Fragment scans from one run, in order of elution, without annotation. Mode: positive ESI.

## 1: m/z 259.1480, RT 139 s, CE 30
m=53.763 i=76,
m=60.522 i=81,
m=60.721 i=83,
m=61.711 i=86,
m=62.478 i=81,
m=62.871 i=85,
m=65.084 i=97,
m=77.864 i=100,
m=108.780 i=86,
m=116.063 i=76,
m=134.844 i=86,
m=185.311 i=91

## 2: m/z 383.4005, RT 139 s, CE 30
m=53.225 i=56,
m=92.810 i=56,
m=110.057 i=51,
m=111.478 i=55,
m=115.983 i=55,
m=124.621 i=55,
m=197.608 i=100

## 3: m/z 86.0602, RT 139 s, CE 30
m=69.034 i=3,
m=86.060 i=100

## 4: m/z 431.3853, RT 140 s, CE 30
m=55.921 i=56,
m=57.004 i=53,
m=58.087 i=59,
m=74.070 i=64,
m=81.070 i=87,
m=95.086 i=100,
m=97.101 i=67,
m=147.018 i=68,
m=175.148 i=100,
m=228.195 i=99,
m=241.176 i=67,
m=394.198 i=63

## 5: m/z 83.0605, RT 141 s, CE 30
m=56.050 i=2,
m=83.061 i=100

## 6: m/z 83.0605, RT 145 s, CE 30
m=56.050 i=2,
m=83.061 i=100

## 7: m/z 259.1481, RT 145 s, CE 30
m=63.183 i=63,
m=65.668 i=51,
m=70.283 i=59,
m=73.241 i=53,
m=99.046 i=56,
m=199.556 i=100,
m=209.616 i=58,
m=240.232 i=58,
m=250.335 i=52

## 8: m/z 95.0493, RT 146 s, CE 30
m=67.054 i=28,
m=95.049 i=100

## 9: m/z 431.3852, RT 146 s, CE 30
m=59.020 i=56,
m=67.055 i=50,
m=81.070 i=100,
m=93.070 i=52,
m=95.086 i=93,
m=97.101 i=59,
m=173.134 i=54,
m=193.159 i=65,
m=204.217 i=47,
m=228.197 i=55,
m=367.880 i=52

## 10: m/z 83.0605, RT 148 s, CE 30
m=56.050 i=2,
m=83.061 i=100

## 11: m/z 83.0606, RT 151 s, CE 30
m=56.050 i=2,
m=83.061 i=100

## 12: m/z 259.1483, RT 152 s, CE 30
m=95.003 i=76,
m=117.819 i=100,
m=118.747 i=79,
m=121.070 i=83,
m=188.602 i=88,
m=203.258 i=91

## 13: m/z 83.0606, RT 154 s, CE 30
m=56.050 i=2,
m=83.061 i=100

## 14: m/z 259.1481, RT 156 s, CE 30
m=61.103 i=80,
m=70.229 i=88,
m=74.767 i=90,
m=103.718 i=100,
m=107.447 i=88,
m=111.242 i=87,
m=238.204 i=86

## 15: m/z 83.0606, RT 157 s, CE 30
m=56.050 i=2,
m=83.061 i=100

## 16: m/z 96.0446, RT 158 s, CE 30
m=79.042 i=25,
m=96.045 i=100

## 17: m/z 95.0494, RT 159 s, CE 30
m=67.054 i=20,
m=95.049 i=100

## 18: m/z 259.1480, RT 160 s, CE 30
m=56.636 i=94,
m=63.214 i=83,
m=74.707 i=83,
m=76.961 i=100,
m=88.030 i=86,
m=88.305 i=91,
m=88.343 i=85,
m=119.315 i=90

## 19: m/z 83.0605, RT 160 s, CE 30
m=56.050 i=2,
m=83.061 i=100

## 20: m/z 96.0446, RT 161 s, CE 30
m=79.042 i=28,
m=96.045 i=100

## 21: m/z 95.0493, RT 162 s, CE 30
m=67.055 i=26,
m=95.049 i=100

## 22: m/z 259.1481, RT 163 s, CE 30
m=50.184 i=42,
m=55.281 i=46,
m=75.320 i=45,
m=82.070 i=41,
m=101.387 i=43,
m=197.330 i=46,
m=199.558 i=100,
m=211.910 i=54

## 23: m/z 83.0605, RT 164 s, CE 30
m=56.050 i=2,
m=83.061 i=100

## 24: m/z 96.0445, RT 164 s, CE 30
m=79.042 i=26,
m=96.045 i=100

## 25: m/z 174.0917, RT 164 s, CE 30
m=89.000 i=1,
m=174.092 i=100

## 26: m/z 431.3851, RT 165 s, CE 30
m=67.054 i=59,
m=69.070 i=46,
m=81.070 i=91,
m=95.085 i=100,
m=107.086 i=47,
m=109.102 i=63,
m=163.150 i=52,
m=173.134 i=65

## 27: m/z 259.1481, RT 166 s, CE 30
m=58.024 i=100,
m=131.064 i=89,
m=183.123 i=97,
m=214.239 i=92

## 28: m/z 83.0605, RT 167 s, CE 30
m=56.050 i=2,
m=83.061 i=100

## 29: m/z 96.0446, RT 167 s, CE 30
m=79.042 i=26,
m=96.045 i=100

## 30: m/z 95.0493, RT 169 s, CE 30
m=67.054 i=32,
m=95.049 i=100

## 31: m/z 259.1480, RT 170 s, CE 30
m=67.018 i=66,
m=71.456 i=67,
m=75.693 i=78,
m=84.223 i=64,
m=85.541 i=81,
m=170.023 i=77,
m=187.483 i=100,
m=207.416 i=89,
m=245.422 i=77

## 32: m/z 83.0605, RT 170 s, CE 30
m=56.050 i=2,
m=83.061 i=100

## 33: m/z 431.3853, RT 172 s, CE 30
m=81.070 i=100,
m=83.086 i=73,
m=93.070 i=54,
m=95.086 i=93,
m=109.101 i=65,
m=139.912 i=42,
m=163.148 i=72,
m=165.104 i=48,
m=173.133 i=69,
m=228.197 i=65,
m=404.210 i=47

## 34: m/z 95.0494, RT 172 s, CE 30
m=67.055 i=31,
m=95.050 i=100

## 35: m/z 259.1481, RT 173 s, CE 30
m=66.235 i=54,
m=68.668 i=56,
m=75.202 i=45,
m=88.350 i=55,
m=102.988 i=59,
m=199.558 i=100

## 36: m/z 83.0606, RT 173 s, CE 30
m=56.050 i=2,
m=83.061 i=100

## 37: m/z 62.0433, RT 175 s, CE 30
m=62.037 i=58,
m=62.043 i=100

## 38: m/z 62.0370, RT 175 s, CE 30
m=56.074 i=1,
m=62.037 i=100

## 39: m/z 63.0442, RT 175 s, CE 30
m=63.044 i=100

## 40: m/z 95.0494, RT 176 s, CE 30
m=67.055 i=41,
m=95.049 i=100

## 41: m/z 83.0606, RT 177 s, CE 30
m=56.050 i=2,
m=83.061 i=100

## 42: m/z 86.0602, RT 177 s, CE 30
m=59.135 i=1,
m=86.060 i=100

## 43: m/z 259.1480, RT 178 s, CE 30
m=151.563 i=97,
m=199.705 i=100

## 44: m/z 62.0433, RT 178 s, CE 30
m=62.037 i=72,
m=62.043 i=100

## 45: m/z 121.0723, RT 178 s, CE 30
m=61.040 i=100

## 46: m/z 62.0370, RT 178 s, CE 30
m=62.037 i=73,
m=62.043 i=100

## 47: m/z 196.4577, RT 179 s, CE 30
m=81.070 i=79,
m=84.045 i=100,
m=95.086 i=95

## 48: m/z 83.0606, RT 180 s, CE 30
m=56.050 i=2,
m=83.061 i=100

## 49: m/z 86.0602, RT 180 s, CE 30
m=59.622 i=4,
m=86.060 i=100

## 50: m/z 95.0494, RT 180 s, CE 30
m=67.055 i=27,
m=95.049 i=100

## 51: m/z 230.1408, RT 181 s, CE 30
m=77.058 i=2,
m=124.086 i=3,
m=148.087 i=1,
m=230.141 i=100

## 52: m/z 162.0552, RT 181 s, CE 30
m=162.055 i=100,
m=162.127 i=2

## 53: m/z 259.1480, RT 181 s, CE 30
m=55.958 i=82,
m=57.358 i=86,
m=88.150 i=83,
m=88.742 i=83,
m=94.358 i=100,
m=98.687 i=83,
m=226.102 i=91

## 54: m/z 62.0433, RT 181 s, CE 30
m=62.037 i=70,
m=62.043 i=100

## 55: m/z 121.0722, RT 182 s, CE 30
m=98.020 i=100,
m=118.971 i=86

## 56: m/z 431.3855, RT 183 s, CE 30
m=81.070 i=100,
m=95.086 i=79,
m=173.134 i=53,
m=175.149 i=67,
m=188.133 i=44,
m=248.200 i=56

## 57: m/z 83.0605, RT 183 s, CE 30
m=56.050 i=2,
m=83.060 i=100

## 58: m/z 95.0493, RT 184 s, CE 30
m=67.054 i=21,
m=95.049 i=100

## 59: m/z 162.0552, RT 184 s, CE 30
m=162.055 i=100,
m=162.090 i=1,
m=162.128 i=2

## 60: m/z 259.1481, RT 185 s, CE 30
m=54.572 i=68,
m=68.025 i=71,
m=81.351 i=76,
m=102.427 i=73,
m=114.542 i=77,
m=117.346 i=84,
m=120.279 i=70,
m=123.271 i=100,
m=156.354 i=100

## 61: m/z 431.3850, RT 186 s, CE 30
m=58.896 i=45,
m=63.087 i=49,
m=81.070 i=100,
m=83.086 i=50,
m=95.086 i=97,
m=107.086 i=61,
m=109.101 i=63,
m=131.085 i=49,
m=173.134 i=53,
m=228.197 i=81

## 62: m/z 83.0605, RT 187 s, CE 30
m=56.050 i=2,
m=83.061 i=100

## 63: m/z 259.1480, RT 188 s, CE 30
m=58.834 i=43,
m=65.684 i=47,
m=89.845 i=44,
m=199.555 i=100

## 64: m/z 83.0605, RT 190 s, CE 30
m=56.050 i=3,
m=83.061 i=100

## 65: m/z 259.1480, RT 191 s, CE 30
m=52.583 i=42,
m=79.789 i=44,
m=82.396 i=47,
m=87.600 i=48,
m=94.599 i=50,
m=103.544 i=43,
m=103.917 i=48,
m=104.582 i=43,
m=137.322 i=47,
m=159.456 i=55,
m=167.952 i=47,
m=199.557 i=100

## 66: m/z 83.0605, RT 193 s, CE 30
m=56.050 i=2,
m=83.061 i=100

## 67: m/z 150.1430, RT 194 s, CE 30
m=60.081 i=8,
m=91.069 i=100,
m=150.143 i=25

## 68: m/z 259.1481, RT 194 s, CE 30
m=65.438 i=60,
m=74.602 i=57,
m=199.550 i=100,
m=199.567 i=65

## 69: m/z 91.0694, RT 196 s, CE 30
m=74.735 i=3,
m=83.268 i=2,
m=91.069 i=100

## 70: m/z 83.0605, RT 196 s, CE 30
m=56.050 i=2,
m=83.061 i=100

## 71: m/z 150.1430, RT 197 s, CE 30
m=60.081 i=9,
m=91.069 i=100,
m=150.143 i=29

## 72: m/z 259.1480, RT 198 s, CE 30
m=113.261 i=44,
m=126.201 i=51,
m=129.261 i=42,
m=199.556 i=100,
m=205.242 i=51,
m=223.567 i=46

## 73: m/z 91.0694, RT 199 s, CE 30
m=91.069 i=100

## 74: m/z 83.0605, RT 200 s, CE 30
m=56.050 i=2,
m=83.061 i=100

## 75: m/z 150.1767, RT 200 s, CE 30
m=60.081 i=9,
m=91.069 i=100

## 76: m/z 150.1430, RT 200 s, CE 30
m=60.081 i=9,
m=91.069 i=100,
m=150.143 i=26

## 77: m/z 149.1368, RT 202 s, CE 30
m=90.063 i=100,
m=91.069 i=40,
m=105.034 i=13,
m=121.029 i=10,
m=149.137 i=9

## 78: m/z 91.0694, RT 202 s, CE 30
m=91.069 i=100

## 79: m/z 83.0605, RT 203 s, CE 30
m=56.050 i=2,
m=83.061 i=100

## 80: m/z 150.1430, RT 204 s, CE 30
m=60.081 i=8,
m=91.069 i=100,
m=150.143 i=28

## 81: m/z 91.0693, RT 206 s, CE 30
m=68.850 i=4,
m=80.787 i=4,
m=91.069 i=100

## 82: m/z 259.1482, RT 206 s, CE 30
m=62.525 i=82,
m=68.702 i=88,
m=74.646 i=94,
m=74.867 i=82,
m=98.817 i=91,
m=100.906 i=90,
m=114.846 i=94,
m=140.212 i=87,
m=175.564 i=90,
m=238.498 i=100

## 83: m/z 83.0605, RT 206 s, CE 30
m=56.050 i=2,
m=83.061 i=100

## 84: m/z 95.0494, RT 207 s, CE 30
m=67.055 i=28,
m=95.049 i=100

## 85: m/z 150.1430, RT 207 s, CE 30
m=60.081 i=9,
m=91.069 i=100,
m=150.143 i=29

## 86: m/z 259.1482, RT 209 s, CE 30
m=54.540 i=8,
m=86.097 i=100,
m=99.020 i=7,
m=146.118 i=48

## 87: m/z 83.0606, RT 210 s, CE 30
m=56.050 i=2,
m=83.061 i=100

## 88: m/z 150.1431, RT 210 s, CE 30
m=60.081 i=8,
m=91.069 i=100,
m=150.143 i=28

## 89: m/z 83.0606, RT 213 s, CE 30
m=56.050 i=2,
m=83.061 i=100

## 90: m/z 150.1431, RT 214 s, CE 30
m=60.081 i=8,
m=91.069 i=100,
m=150.143 i=25

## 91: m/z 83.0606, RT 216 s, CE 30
m=56.050 i=2,
m=83.061 i=100

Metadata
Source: Homo sapiens
Mass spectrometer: Thermo Q Exactive Plus Orbitrap
Material: jejunum lumen supernatant
Time: time point 18
Method: HILIC, positive mode
Sample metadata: factor: Time point 18
Data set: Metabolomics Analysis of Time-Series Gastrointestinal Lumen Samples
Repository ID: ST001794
